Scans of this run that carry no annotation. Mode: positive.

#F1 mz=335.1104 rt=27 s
strong (>30%): 335.110
medium (5-30%): 84.081 138.055 86.097 72.081 81.034 125.024 317.149 116.071 190.857 220.118 162.055
weak (<5%): 327.711 218.830 91.888 125.034

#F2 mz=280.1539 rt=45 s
strong (>30%): 280.154
medium (5-30%): 148.112 258.006 149.084 164.071
weak (<5%): 262.107 261.124 149.024 194.118 90.976 70.065 205.134 206.117 121.960 269.318

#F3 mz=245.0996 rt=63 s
strong (>30%): 245.100
medium (5-30%): 124.087 86.096 114.066
weak (<5%): 151.076 72.081 112.076 81.034 201.102 201.087 112.039 221.931 109.065 228.103 65.924 212.176 114.943 117.985 61.048

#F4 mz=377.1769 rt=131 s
strong (>30%): 377.178
medium (5-30%): 235.144 70.066 86.096 276.078 178.057 93.882 128.147 216.101 286.296

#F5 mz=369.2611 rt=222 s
strong (>30%): 369.261
medium (5-30%): 86.096 81.070 95.085 107.086 153.091 123.041 55.055 173.906 280.897 238.090 99.081 174.135 198.788 146.190 67.022
weak (<5%): 119.085 202.114 96.909 183.995 66.064

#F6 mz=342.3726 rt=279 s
strong (>30%): 342.373
medium (5-30%): 81.070
weak (<5%): 95.085 97.065 133.086 290.775 107.086 295.157 90.977 93.070 92.122

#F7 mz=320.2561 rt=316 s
strong (>30%): 320.256
medium (5-30%): 91.888 95.085 123.081 107.085 90.977 109.101 107.967
weak (<5%): 97.065 81.070 161.132 121.101 123.117 189.165 132.999 215.033 106.963 95.049 231.202 135.118 232.229 75.919 119.086 54.086 66.051 54.929

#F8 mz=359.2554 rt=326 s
strong (>30%): 359.255
medium (5-30%): 81.070 90.977 163.075 135.117 95.085 91.890 286.739 308.909 109.101 123.117 113.059 57.070 69.070 76.969
weak (<5%): 87.044

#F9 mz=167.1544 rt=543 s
strong (>30%): 84.960
medium (5-30%): 167.154 102.970 120.981
weak (<5%): 143.997 128.019 125.986 116.966 146.030

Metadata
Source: Homo sapiens
Acquired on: Q Exactive
Preparation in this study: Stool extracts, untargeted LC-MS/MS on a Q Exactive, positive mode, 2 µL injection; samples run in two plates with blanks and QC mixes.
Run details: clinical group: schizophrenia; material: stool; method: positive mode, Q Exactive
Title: Schizophrenia and aging study
Accession: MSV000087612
